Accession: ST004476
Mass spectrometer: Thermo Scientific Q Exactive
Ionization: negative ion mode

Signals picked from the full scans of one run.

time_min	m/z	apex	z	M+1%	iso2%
17.35	142.074	5.0e5	-	-	-
17.35	554.991	4.9e5	-	-	-
17.35	735.506	4.5e5	-	-	-
17.35	792.982	3.5e5	-	-	-
17.35	963.974	3.1e5	-	-	-
17.35	619.020	3.0e5	-	-	-
17.35	728.521	2.8e5	-	-	-
17.35	551.451	1.4e5	-	-	-
17.35	669.966	1.4e5	-	-	-
17.36	386.787	6.8e5	-	-	-
17.36	292.003	5.3e5	-	-	-
17.36	469.359	4.0e5	-	-	-
17.36	665.982	3.9e5	-	-	-
17.36	763.461	1.7e5	-	-	-
17.36	818.010	1.5e5	-	-	-
17.36	509.986	1.3e5	-	-	-
17.36	942.997	1.1e5	-	-	-
17.36	468.708	3.5e5	-	-	-
17.36	915.987	3.0e5	-	-	-
17.36	283.961	2.9e5	-	-	-
17.36	87.009	1.7e5	-	-	-
17.37	682.024	1.5e5	-	-	-
17.37	387.274	7.4e5	-	-	-
17.37	981.012	2.6e5	-	-	-
17.37	701.991	1.3e5	-	-	-
17.38	787.987	7.1e5	1	43	-
17.38	810.024	5.7e5	-	-	-
17.38	612.001	3.9e5	-	-	-
17.38	992.994	1.7e5	-	-	-
17.38	767.982	1.5e5	-	-	-
17.38	650.012	7.1e5	1	58	-
17.38	692.972	4.4e5	-	-	-
17.38	858.510	3.7e5	-	-	-
17.38	977.021	3.2e5	-	-	-
17.38	534.994	2.8e5	-	-	-
17.38	344.811	1.2e5	-	-	-
17.39	676.965	8.9e5	-	-	-
17.39	224.015	5.9e5	-	-	-
17.39	869.990	4.9e5	-	-	-
17.39	718.465	4.5e5	-	-	-
17.39	942.940	4.3e5	-	-	-
17.39	763.958	3.5e5	-	-	-
17.39	669.973	3.3e5	-	-	-
17.39	639.956	3.2e5	-	-	-
17.39	764.027	3.2e5	-	-	-
17.39	468.700	3.1e5	-	-	-
17.39	811.948	2.9e5	-	-	-
17.39	387.265	5.4e5	-	-	-
17.39	788.487	5.1e5	2	60	-
17.39	904.982	4.4e5	-	-	-
17.39	781.002	4.3e5	-	-	-
17.39	554.489	4.1e5	-	-	-
17.39	513.488	3.6e5	-	-	-
17.40	222.917	6.0e5	-	-	-
17.40	759.467	3.8e5	-	-	-
17.40	632.953	3.4e5	-	-	-
17.40	934.952	3.1e5	-	-	-
17.40	829.990	2.4e5	-	-	-
17.40	964.474	1.3e5	-	-	-
17.40	635.962	6.6e5	-	-	-
17.40	770.948	6.1e5	-	-	-
17.40	583.481	4.0e5	2	77	-
17.40	919.981	3.6e5	-	-	-
17.40	524.967	3.0e5	-	-	-
17.40	802.952	3.0e5	-	-	-
17.40	807.955	2.8e5	-	-	-
17.40	718.956	2.5e5	-	-	-
17.40	480.967	1.2e5	-	-	-
17.41	541.979	8.3e5	-	-	-
17.41	717.966	7.6e5	-	-	-
17.41	305.199	6.5e5	-	-	-
17.41	852.950	6.2e5	-	-	-
17.41	860.937	5.8e5	-	-	-
17.41	631.969	5.7e5	-	-	-
17.41	591.970	5.7e5	-	-	-
17.41	712.962	5.5e5	1	46	-
17.41	602.976	5.3e5	-	-	-
17.41	747.487	4.4e5	-	-	-
17.41	725.951	4.3e5	-	-	-
17.41	800.468	4.2e5	-	-	-
17.41	443.996	4.2e5	-	-	-
17.41	838.955	3.4e5	-	-	-
17.41	520.973	3.1e5	-	-	-
17.41	602.948	2.7e5	-	-	-
17.41	896.020	2.7e5	-	-	-
17.41	841.470	2.6e5	-	-	-
17.41	346.010	2.0e5	-	-	-
17.41	504.995	1.5e5	-	-	-
17.41	876.967	1.2e5	-	-	-
17.41	767.454	1.1e5	-	-	-
17.41	125.993	1.1e5	-	-	-
17.41	643.950	1.3e5	-	-	-
17.42	100.010	5.9e5	-	-	-
17.42	606.998	4.7e5	-	-	-
17.42	794.965	4.0e5	1	72	-
17.42	97.027	3.3e5	-	-	-
17.42	681.959	2.5e5	-	-	-
17.42	943.940	2.4e5	-	-	-
17.42	262.877	1.4e5	-	-	-
17.42	614.959	1.3e5	-	-	-
